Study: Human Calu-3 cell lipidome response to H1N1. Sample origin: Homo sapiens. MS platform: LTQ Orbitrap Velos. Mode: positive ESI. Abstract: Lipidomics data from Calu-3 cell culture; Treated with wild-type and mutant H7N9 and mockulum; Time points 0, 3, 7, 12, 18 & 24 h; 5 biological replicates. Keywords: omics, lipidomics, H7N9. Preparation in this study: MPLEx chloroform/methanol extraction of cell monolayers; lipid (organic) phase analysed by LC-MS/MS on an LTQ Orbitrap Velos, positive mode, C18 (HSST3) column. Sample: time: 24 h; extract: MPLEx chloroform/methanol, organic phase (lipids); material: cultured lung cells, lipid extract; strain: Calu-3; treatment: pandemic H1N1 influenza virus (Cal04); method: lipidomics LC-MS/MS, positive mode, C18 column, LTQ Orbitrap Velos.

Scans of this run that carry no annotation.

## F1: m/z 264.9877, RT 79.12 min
166.1833 / 4, 169.1484 / 4,
175.0984 / 7, 177.2078 / 7,
181.0732 / 21, 205.1086 / 12,
207.1918 / 15, 217.1955 / 5,
222.2557 / 4, 223.1537 / 15,
229.2296 / 4, 237.2130 / 6,
246.2085 / 11, 247.2228 / 100

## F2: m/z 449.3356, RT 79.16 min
141.0755 / 8, 142.1347 / 9,
290.2641 / 19, 291.2409 / 17,
389.1403 / 52, 390.1007 / 13,
391.0643 / 48, 392.1058 / 9,
405.4159 / 12, 406.1299 / 9,
413.3006 / 9, 431.3704 / 100,
432.2381 / 21, 440.4287 / 18

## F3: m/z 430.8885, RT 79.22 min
208.8977 / 7, 210.8479 / 6,
318.9023 / 47, 320.8951 / 100,
413.3053 / 4

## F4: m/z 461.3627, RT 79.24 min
95.0864 / 12, 119.0140 / 7,
123.1157 / 12, 138.0002 / 9,
149.0231 / 90, 173.0791 / 7,
178.0271 / 9, 179.0261 / 21,
222.9760 / 100, 223.9780 / 43,
224.9781 / 22, 308.2088 / 8,
389.1287 / 9, 459.1880 / 21

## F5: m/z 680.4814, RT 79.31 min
265.0003 / 11, 347.2366 / 11,
392.8738 / 11, 429.1422 / 11,
548.3890 / 12, 620.3272 / 29,
622.1837 / 27, 623.3948 / 16,
624.5830 / 66, 635.6348 / 12,
636.5974 / 14, 661.7076 / 14,
662.6404 / 100, 663.4653 / 55

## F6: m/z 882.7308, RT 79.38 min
183.9981 / 100, 504.2852 / 5,
566.4357 / 3, 599.4709 / 18,
600.5280 / 9, 616.6414 / 4,
626.6653 / 10, 699.9252 / 3,
822.7349 / 17, 823.7397 / 29,
839.4818 / 4, 850.1067 / 4,
863.7584 / 4, 864.7206 / 13

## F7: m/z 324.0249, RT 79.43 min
228.2571 / 3, 263.9631 / 100,
265.0715 / 50, 266.0676 / 4,
306.2488 / 16, 307.1987 / 9

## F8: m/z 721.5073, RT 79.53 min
183.9698 / 100, 185.0601 / 8,
580.4131 / 11, 590.4390 / 6,
595.3671 / 9, 645.3462 / 5,
661.3654 / 20, 662.7039 / 7,
663.3044 / 5, 685.1589 / 8,
702.9496 / 12, 703.6682 / 21,
704.6075 / 16, 712.5095 / 11

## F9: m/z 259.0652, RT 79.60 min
156.9493 / 14, 171.1370 / 24,
175.1237 / 11, 177.1828 / 15,
185.1551 / 11, 199.1281 / 35,
202.2517 / 10, 213.1907 / 10,
215.0135 / 11, 216.1743 / 15,
217.1531 / 55, 230.2810 / 21,
241.2052 / 100, 242.2028 / 43

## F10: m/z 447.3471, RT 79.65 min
85.0314 / 14, 99.1149 / 12,
141.0601 / 75, 148.9841 / 4,
289.1265 / 100, 307.1689 / 27,
387.1249 / 7, 389.1181 / 5,
429.3236 / 6

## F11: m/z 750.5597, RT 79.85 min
184.0729 / 100, 185.0768 / 20,
186.0773 / 6, 316.9021 / 3,
361.2729 / 4, 387.2889 / 7,
398.9937 / 9, 399.9959 / 5,
400.9971 / 17

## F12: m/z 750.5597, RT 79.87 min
184.1059 / 100, 390.3250 / 13,
656.5808 / 9, 665.0509 / 11,
675.9618 / 10, 689.7467 / 9,
690.8411 / 15, 692.0217 / 61,
693.6970 / 9, 707.6737 / 20,
714.2826 / 10, 731.7689 / 25,
732.6233 / 63, 733.3998 / 26

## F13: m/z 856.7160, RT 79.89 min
183.9470 / 100

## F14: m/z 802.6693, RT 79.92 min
184.0478 / 100, 745.7321 / 3,
784.7612 / 5

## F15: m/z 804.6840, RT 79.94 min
184.0056 / 100, 184.9782 / 4,
591.5543 / 4, 663.6053 / 4,
786.6261 / 8

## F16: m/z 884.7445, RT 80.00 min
184.0181 / 100, 504.4713 / 13,
600.5530 / 13, 627.6296 / 22,
628.4860 / 11, 701.6733 / 7,
799.9031 / 11, 808.7019 / 11,
824.7454 / 14, 825.7566 / 10,
826.8409 / 9, 866.7245 / 38,
867.6603 / 17, 875.4072 / 7

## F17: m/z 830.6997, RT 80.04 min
183.9565 / 100

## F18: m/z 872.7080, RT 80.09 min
183.9622 / 100, 185.0136 / 5,
464.4647 / 8, 492.5721 / 5,
574.9376 / 5, 575.6393 / 15,
599.6467 / 17, 687.8180 / 6,
812.6051 / 17, 813.5792 / 8,
837.1156 / 6, 854.5515 / 23,
855.7473 / 28, 856.6180 / 5

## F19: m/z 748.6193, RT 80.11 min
184.0086 / 100, 185.0596 / 13,
364.3749 / 5, 491.4277 / 5,
565.5767 / 11, 663.5349 / 6,
688.2705 / 13, 689.9136 / 8,
690.5996 / 5, 712.2920 / 6,
716.2982 / 5, 718.5118 / 6,
730.3585 / 24, 731.3650 / 11

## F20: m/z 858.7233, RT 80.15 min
184.0033 / 100, 185.0252 / 15,
186.0858 / 6, 799.8701 / 3,
840.7688 / 13, 841.5391 / 20

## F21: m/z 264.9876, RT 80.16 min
221.9923 / 7, 222.9764 / 100,
223.9779 / 54, 224.9786 / 20,
264.9867 / 51

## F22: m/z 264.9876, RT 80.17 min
149.1344 / 14, 151.1324 / 9,
165.2067 / 8, 181.0905 / 32,
191.1634 / 19, 205.1363 / 21,
206.1761 / 11, 207.1684 / 20,
222.1431 / 13, 223.0822 / 8,
229.1844 / 7, 237.1513 / 13,
247.1685 / 100, 248.1018 / 9

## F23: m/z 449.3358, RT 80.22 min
289.3572 / 9, 291.2004 / 15,
361.3265 / 9, 364.4460 / 11,
389.1721 / 50, 389.9755 / 16,
391.0909 / 36, 392.0638 / 9,
393.0707 / 9, 406.3362 / 11,
431.3770 / 100, 432.3096 / 39,
433.2091 / 13, 440.3592 / 11

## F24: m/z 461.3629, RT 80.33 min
141.0015 / 21, 155.1676 / 14,
289.2469 / 38, 303.1214 / 26,
401.4047 / 35, 402.4094 / 18,
403.2299 / 41, 405.3667 / 12,
415.3755 / 10, 419.2691 / 11,
443.2334 / 100, 444.3263 / 40,
452.2338 / 21, 459.2074 / 14

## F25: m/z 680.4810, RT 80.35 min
378.4442 / 8, 395.2383 / 10,
484.2333 / 8, 550.3348 / 12,
603.5841 / 10, 620.0363 / 12,
620.9563 / 8, 621.9065 / 13,
624.4404 / 46, 637.2662 / 12,
662.5073 / 100, 663.6637 / 45,
670.8325 / 18, 672.2051 / 8

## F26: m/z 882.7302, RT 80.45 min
183.9739 / 100, 504.4294 / 4,
532.3882 / 4, 599.4742 / 19,
600.5432 / 16, 625.7302 / 4,
626.5870 / 6, 797.8368 / 6,
822.7380 / 14, 823.6931 / 27,
824.7008 / 4, 839.4431 / 4,
865.1049 / 11, 873.5302 / 4

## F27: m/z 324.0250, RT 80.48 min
222.9763 / 18, 264.0031 / 44,
264.9871 / 100

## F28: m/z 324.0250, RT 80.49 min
224.9970 / 3, 253.1853 / 4,
263.9523 / 100, 264.9862 / 54,
266.1537 / 5, 278.1269 / 9,
281.2608 / 4, 282.2061 / 6,
305.2986 / 22, 306.1756 / 34

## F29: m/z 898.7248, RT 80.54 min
183.9777 / 48, 464.4783 / 19,
490.4629 / 12, 492.4597 / 15,
599.5739 / 21, 601.6089 / 24,
813.7626 / 10, 838.7410 / 17,
839.7581 / 31, 840.8986 / 11,
862.5374 / 12, 879.7285 / 10,
880.7726 / 62, 881.8666 / 100

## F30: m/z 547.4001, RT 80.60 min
305.1033 / 100, 323.0958 / 21,
417.2474 / 8, 435.2254 / 71,
487.1516 / 13, 488.2150 / 3,
489.2820 / 7, 529.4131 / 19,
530.3747 / 49, 538.6400 / 5

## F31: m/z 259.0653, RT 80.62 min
90.1082 / 14, 129.0158 / 17,
156.9971 / 24, 159.0437 / 22,
175.1846 / 14, 182.1031 / 20,
199.1922 / 33, 201.0976 / 49,
203.0832 / 11, 217.1366 / 56,
231.2585 / 13, 240.2268 / 22,
241.1427 / 100, 242.1757 / 68

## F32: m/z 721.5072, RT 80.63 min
121.0652 / 4, 133.0859 / 24,
177.1123 / 3, 184.0731 / 100,
185.0765 / 18, 186.0774 / 5,
247.2048 / 10, 291.2310 / 16

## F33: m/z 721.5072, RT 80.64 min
184.0198 / 11, 437.9958 / 3,
633.9396 / 4, 661.8052 / 11,
662.5873 / 5, 663.7299 / 4,
679.8031 / 5, 684.4883 / 4,
690.3839 / 4, 704.3407 / 17,
705.4830 / 100, 706.8442 / 3

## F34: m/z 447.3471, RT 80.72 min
141.1494 / 61, 148.9835 / 5,
289.0793 / 100, 307.1393 / 25,
387.2375 / 4, 389.0540 / 5,
429.3481 / 5, 430.2650 / 4

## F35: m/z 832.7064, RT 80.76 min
184.0768 / 100, 185.0107 / 21,
186.0836 / 7, 281.1364 / 4,
355.1359 / 15, 772.7782 / 4,
773.7438 / 10, 774.9231 / 10,
788.6444 / 6, 789.6880 / 4,
796.1978 / 4, 797.1696 / 6,
814.5830 / 15, 815.5498 / 9

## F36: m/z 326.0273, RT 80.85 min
233.2517 / 3, 265.0909 / 11,
265.9955 / 100, 266.9980 / 36,
307.1927 / 6, 308.1844 / 9,
309.2907 / 4

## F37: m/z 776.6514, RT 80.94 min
184.0876 / 93, 185.0518 / 10,
392.3731 / 6, 400.2259 / 6,
520.5380 / 3, 552.6880 / 6,
591.4322 / 13, 716.3062 / 9,
718.7844 / 3, 732.4734 / 3,
744.1038 / 7, 758.5754 / 21,
759.5994 / 14, 776.6490 / 100

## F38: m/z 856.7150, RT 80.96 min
183.9622 / 100, 592.6117 / 5

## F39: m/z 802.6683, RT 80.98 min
184.0037 / 100, 742.7810 / 4,
781.9756 / 4, 784.5938 / 9

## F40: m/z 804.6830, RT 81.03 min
183.9855 / 100, 185.0489 / 4,
591.4053 / 5, 663.5596 / 5,
745.5999 / 4, 786.6548 / 10,
787.6370 / 7

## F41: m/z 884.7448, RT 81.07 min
183.9993 / 100, 478.3430 / 7,
504.3567 / 8, 505.4861 / 6,
602.4581 / 7, 627.7133 / 9,
628.5203 / 8, 786.8503 / 7,
824.5967 / 18, 825.6544 / 8,
826.6058 / 7, 848.5192 / 7,
866.6632 / 36, 867.6718 / 24

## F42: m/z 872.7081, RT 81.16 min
183.9928 / 100, 185.0958 / 6,
464.4606 / 11, 490.4076 / 7,
575.6258 / 7, 601.7223 / 6,
812.7008 / 5, 813.6799 / 11,
836.8076 / 4, 840.3643 / 4,
854.3372 / 7, 855.0767 / 9,
855.8287 / 38, 870.0634 / 4

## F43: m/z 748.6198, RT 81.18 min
184.0588 / 100, 185.1197 / 7,
364.3215 / 11, 549.1573 / 4,
687.8163 / 5, 688.4448 / 7,
690.3429 / 10, 704.6331 / 4,
706.2634 / 3, 710.7480 / 4,
712.5773 / 5, 730.4730 / 21,
731.4969 / 11

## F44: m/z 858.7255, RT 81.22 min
184.0071 / 100, 185.0691 / 19,
186.0259 / 8, 602.4865 / 4,
798.5421 / 6, 840.6598 / 8,
841.7605 / 16

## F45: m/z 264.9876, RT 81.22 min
221.9925 / 8, 222.9765 / 100,
223.9780 / 52, 224.9787 / 19,
247.9720 / 4, 264.9868 / 53

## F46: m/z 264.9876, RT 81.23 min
135.1195 / 9, 137.1117 / 7,
163.1981 / 9, 181.1060 / 22,
205.1011 / 13, 206.2581 / 11,
207.1248 / 16, 209.1974 / 9,
219.1400 / 9, 223.0973 / 14,
229.1895 / 9, 246.2581 / 31,
247.2033 / 100, 248.1526 / 16

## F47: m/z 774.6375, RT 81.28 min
184.0091 / 100, 714.5647 / 5,
731.5831 / 8, 756.7515 / 9,
757.5841 / 5

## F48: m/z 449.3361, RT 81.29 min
179.0890 / 6, 290.3269 / 12,
291.2538 / 17, 308.1696 / 5,
375.2772 / 5, 389.0168 / 47,
390.0344 / 20, 391.0477 / 37,
392.9747 / 6, 405.2544 / 6,
406.9935 / 10, 431.3105 / 100,
432.2580 / 29, 432.9718 / 6

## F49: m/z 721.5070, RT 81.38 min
184.0045 / 100, 185.0421 / 10,
537.4745 / 8, 595.3682 / 18,
647.4840 / 7, 660.8503 / 8,
661.5061 / 15, 662.4763 / 7,
663.5942 / 9, 675.4613 / 7,
677.4080 / 9, 678.6689 / 7,
702.9595 / 30, 703.7614 / 20

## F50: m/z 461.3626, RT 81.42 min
141.1674 / 6, 289.1115 / 8,
303.0907 / 9, 385.3968 / 5,
401.2092 / 27, 402.3345 / 6,
403.3060 / 14, 404.4248 / 6,
419.3324 / 7, 443.5215 / 46,
444.3805 / 14, 452.3000 / 5,
459.2995 / 6, 461.3571 / 100

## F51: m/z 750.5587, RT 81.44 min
184.0730 / 100, 185.0766 / 22,
186.0773 / 8, 387.2896 / 7,
398.9933 / 8, 399.9975 / 7,
400.9964 / 15

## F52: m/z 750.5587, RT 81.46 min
184.0627 / 79, 185.1465 / 14,
364.3909 / 18, 390.4440 / 21,
665.0026 / 19, 690.3508 / 53,
692.1061 / 100, 706.2618 / 14,
707.6095 / 33, 715.0829 / 14,
718.1858 / 14, 732.5409 / 94,
733.6298 / 26, 741.2880 / 24

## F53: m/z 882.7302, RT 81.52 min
183.9950 / 100, 486.1261 / 6,
599.4471 / 15, 600.5534 / 9,
616.4934 / 11, 626.4470 / 11,
627.5706 / 7, 797.6416 / 7,
822.7413 / 19, 823.7571 / 60,
824.6461 / 7, 847.7201 / 7,
864.4646 / 8, 865.3846 / 14

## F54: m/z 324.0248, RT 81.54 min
263.9091 / 100, 265.0089 / 58,
280.0914 / 3, 288.0912 / 3,
305.1649 / 31, 306.1787 / 21,
306.9566 / 11

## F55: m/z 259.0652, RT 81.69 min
147.0548 / 25, 156.9979 / 32,
165.0267 / 16, 175.1268 / 18,
183.0222 / 12, 185.1525 / 25,
199.1491 / 81, 201.1041 / 31,
215.0036 / 21, 217.0735 / 41,
223.1189 / 21, 231.2472 / 40,
241.2674 / 100, 242.2074 / 50

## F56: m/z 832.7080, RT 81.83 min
184.0107 / 100, 185.0093 / 24,
186.1142 / 10, 355.0809 / 13,
577.1119 / 4, 594.6080 / 3,
684.3339 / 4, 744.6128 / 4,
745.7128 / 5, 772.6477 / 13,
773.9476 / 8, 774.8409 / 5,
814.6475 / 18, 815.5850 / 11

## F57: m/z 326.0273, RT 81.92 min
233.1649 / 5, 265.0796 / 7,
266.0071 / 100, 267.0076 / 33,
307.2821 / 7, 308.1602 / 10,
309.1288 / 4

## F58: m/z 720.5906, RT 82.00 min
184.0060 / 88, 580.4273 / 8,
593.5204 / 10, 594.4911 / 7,
634.9015 / 5, 660.2869 / 13,
662.0278 / 6, 676.7368 / 4,
678.3969 / 5, 684.5665 / 9,
686.4081 / 5, 702.2340 / 30,
703.3624 / 10, 720.5901 / 100

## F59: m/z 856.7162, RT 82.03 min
183.9914 / 100, 797.7350 / 4

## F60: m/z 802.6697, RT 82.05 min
183.9700 / 100, 743.8025 / 4,
759.5460 / 3, 784.2610 / 7,
784.9188 / 9, 785.7585 / 4

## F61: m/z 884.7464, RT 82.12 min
183.9847 / 100, 185.0561 / 5,
504.4914 / 5, 602.5551 / 5,
628.6229 / 6, 641.5532 / 5,
748.9230 / 4, 760.6306 / 4,
799.8915 / 7, 824.5931 / 18,
825.7998 / 11, 826.7460 / 10,
867.0383 / 19, 867.8942 / 15

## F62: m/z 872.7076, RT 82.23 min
184.0604 / 100, 464.5380 / 11,
492.4481 / 21, 575.5266 / 9,
599.6154 / 11, 608.5631 / 7,
674.6501 / 8, 677.6080 / 7,
687.6545 / 11, 812.6571 / 15,
813.7185 / 28, 854.1110 / 15,
854.8984 / 41, 855.7867 / 71

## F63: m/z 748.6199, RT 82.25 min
184.0258 / 100, 185.0713 / 10,
364.3536 / 8, 492.3173 / 3,
548.5244 / 3, 563.6714 / 3,
663.4430 / 5, 688.3240 / 10,
690.2748 / 6, 712.4397 / 5,
729.9930 / 16, 730.6655 / 14,
731.5862 / 12, 739.3658 / 6

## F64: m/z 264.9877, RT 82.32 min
221.9925 / 8, 222.9764 / 100,
223.9780 / 54, 224.9787 / 18,
247.9718 / 5, 264.9867 / 78

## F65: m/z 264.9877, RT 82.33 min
149.1380 / 13, 167.1225 / 12,
177.2009 / 16, 179.1042 / 10,
181.0537 / 23, 204.1116 / 19,
205.0606 / 29, 206.1914 / 16,
207.1652 / 17, 223.2079 / 13,
236.2086 / 11, 246.2691 / 38,
247.2654 / 100, 248.1490 / 16

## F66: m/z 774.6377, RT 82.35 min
183.9965 / 100, 714.5497 / 4,
717.0026 / 5, 731.6525 / 11,
756.5531 / 9

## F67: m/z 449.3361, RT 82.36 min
178.9951 / 10, 290.1628 / 18,
291.2182 / 15, 361.3993 / 9,
387.3005 / 12, 389.2333 / 42,
390.1209 / 13, 391.0869 / 44,
403.2000 / 9, 406.0865 / 15,
407.2319 / 15, 413.2756 / 8,
431.4471 / 100, 432.3102 / 36

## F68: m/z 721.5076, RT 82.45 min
121.0649 / 3, 133.0859 / 18,
165.0908 / 3, 177.1116 / 6,
184.0731 / 100, 185.0769 / 21,
186.0775 / 3, 247.2061 / 9,
291.2314 / 13

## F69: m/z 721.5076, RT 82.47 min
184.0524 / 6, 185.1436 / 7,
379.3358 / 4, 637.0057 / 5,
647.8290 / 3, 662.1320 / 15,
663.3146 / 6, 663.9242 / 4,
679.6133 / 8, 686.4978 / 3,
703.7117 / 6, 704.6335 / 23,
705.5559 / 100, 713.0697 / 11

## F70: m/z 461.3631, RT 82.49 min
141.1359 / 7, 155.1107 / 5,
289.1662 / 15, 303.1998 / 10,
307.3176 / 6, 387.9214 / 4,
401.2992 / 23, 403.2781 / 33,
417.3272 / 8, 419.2524 / 5,
443.3764 / 39, 444.3434 / 24,
459.2590 / 7, 461.3624 / 100

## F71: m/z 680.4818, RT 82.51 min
248.0930 / 15, 354.1879 / 18,
422.1760 / 16, 564.3245 / 15,
584.5366 / 15, 595.1547 / 33,
603.3719 / 35, 620.3906 / 32,
622.2074 / 37, 623.3341 / 16,
624.5135 / 65, 635.4675 / 22,
662.4564 / 100, 663.5443 / 88

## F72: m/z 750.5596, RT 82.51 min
184.0731 / 100, 185.0766 / 24,
186.0773 / 8, 361.2713 / 3,
387.2885 / 6, 398.9949 / 9,
399.9944 / 8, 400.9966 / 19

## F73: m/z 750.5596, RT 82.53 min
184.0708 / 100, 184.9992 / 21,
364.3942 / 26, 390.3948 / 18,
533.9752 / 25, 609.6628 / 36,
690.1956 / 51, 691.1062 / 18,
692.0490 / 74, 692.7864 / 18,
706.9003 / 22, 707.6493 / 26,
731.7217 / 36, 732.6857 / 66

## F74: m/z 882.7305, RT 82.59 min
183.9846 / 100, 478.4658 / 5,
599.5505 / 11, 600.5804 / 9,
626.2800 / 7, 697.3771 / 5,
699.7888 / 5, 798.0336 / 7,
822.6530 / 24, 823.7115 / 58,
824.9003 / 5, 850.7314 / 5,
864.5457 / 14, 873.5653 / 5

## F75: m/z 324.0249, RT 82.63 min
183.1257 / 8, 190.1579 / 4,
239.2750 / 6, 263.9271 / 100,
264.9333 / 53, 266.1663 / 5,
268.2216 / 4, 282.1566 / 8,
289.1745 / 4, 295.2963 / 4,
305.2660 / 28, 306.2496 / 26,
307.2591 / 17, 315.2070 / 8

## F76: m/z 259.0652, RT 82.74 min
90.1080 / 12, 156.9991 / 11,
163.1542 / 10, 175.1542 / 20,
185.0258 / 11, 189.1872 / 31,
199.1009 / 52, 203.1813 / 21,
213.1744 / 13, 217.0240 / 51,
230.2265 / 10, 231.2274 / 32,
241.2681 / 100, 242.2876 / 29

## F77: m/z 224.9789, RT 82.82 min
127.0779 / 56, 144.9024 / 47,
179.2322 / 67, 197.1860 / 100,
206.1074 / 89, 208.9236 / 48

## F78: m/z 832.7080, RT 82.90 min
183.9741 / 100, 185.0180 / 22,
186.1450 / 5, 355.1041 / 8,
561.5938 / 5, 647.7086 / 4,
706.6096 / 4, 745.5588 / 5,
772.7789 / 10, 773.5927 / 14,
802.4858 / 4, 804.6136 / 6,
814.4800 / 13, 815.7894 / 10

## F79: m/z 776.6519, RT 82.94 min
184.0268 / 100, 311.3508 / 5,
392.3528 / 5, 591.4757 / 13,
652.5757 / 3, 658.3542 / 4,
691.9568 / 5, 713.4156 / 3,
716.4108 / 7, 717.3816 / 4,
733.5997 / 4, 748.3708 / 4,
758.6377 / 20, 759.5778 / 14

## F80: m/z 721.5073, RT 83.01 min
184.0033 / 83, 184.9951 / 7,
636.0493 / 10, 660.3031 / 10,
661.2418 / 26, 662.3629 / 11,
663.3851 / 15, 675.0223 / 7,
676.9412 / 11, 679.8566 / 9,
702.8540 / 13, 703.5345 / 32,
704.6208 / 20, 721.5000 / 100

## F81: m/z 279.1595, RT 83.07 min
125.1200 / 11, 139.0951 / 8,
151.1114 / 9, 153.1911 / 18,
167.1924 / 5, 191.0677 / 30,
205.1704 / 16, 211.1106 / 8,
223.0532 / 17, 237.0397 / 8,
242.9966 / 5, 251.1797 / 7,
261.0873 / 100, 261.9719 / 11

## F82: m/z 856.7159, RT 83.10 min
184.0292 / 100, 797.5779 / 4,
838.9045 / 6

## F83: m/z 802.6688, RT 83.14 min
183.9830 / 100, 574.5890 / 4,
759.6986 / 3, 784.4531 / 9,
785.1881 / 3

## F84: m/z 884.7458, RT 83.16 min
184.0660 / 100, 478.4096 / 4,
504.6000 / 4, 600.6342 / 5,
601.9946 / 5, 627.6944 / 5,
799.6575 / 6, 824.6447 / 15,
825.7799 / 11, 826.6514 / 5,
840.7107 / 7, 866.1101 / 10,
866.7970 / 10, 867.8601 / 15

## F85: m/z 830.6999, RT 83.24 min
184.0015 / 100

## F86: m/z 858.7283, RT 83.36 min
183.9681 / 100, 184.9773 / 14,
798.6716 / 4, 840.6958 / 9,
841.6322 / 11

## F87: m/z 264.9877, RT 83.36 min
221.9926 / 8, 222.9765 / 100,
223.9781 / 51, 224.9788 / 17,
247.9721 / 4, 264.9869 / 53

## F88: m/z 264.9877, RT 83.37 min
151.1602 / 7, 153.1391 / 11,
173.1793 / 7, 181.0821 / 21,
205.0938 / 14, 206.0430 / 6,
207.1630 / 14, 208.2074 / 7,
209.1508 / 13, 219.1984 / 8,
223.0981 / 8, 229.1920 / 6,
247.2042 / 100, 248.2240 / 13

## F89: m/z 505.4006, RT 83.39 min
363.3126 / 8, 379.3109 / 8,
411.3271 / 7, 444.5312 / 10,
445.2929 / 46, 446.3210 / 13,
447.3265 / 33, 460.8513 / 9,
469.4349 / 18, 470.4351 / 10,
473.1690 / 8, 487.4515 / 100,
488.3658 / 40, 496.7296 / 48

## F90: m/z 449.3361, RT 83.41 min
141.0826 / 13, 289.2453 / 10,
290.1662 / 8, 291.1636 / 10,
311.2845 / 7, 389.1262 / 59,
390.2416 / 25, 391.1959 / 50,
403.3033 / 9, 406.0126 / 14,
413.4421 / 7, 431.3397 / 100,
432.3295 / 15, 433.3107 / 9

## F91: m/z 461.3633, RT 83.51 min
138.0004 / 10, 149.0232 / 62,
162.0091 / 6, 179.0266 / 15,
185.1449 / 6, 198.7920 / 6,
205.9672 / 12, 207.9684 / 7,
222.9763 / 100, 223.9779 / 46,
224.9784 / 21, 262.7125 / 7,
403.2266 / 9, 459.1904 / 22
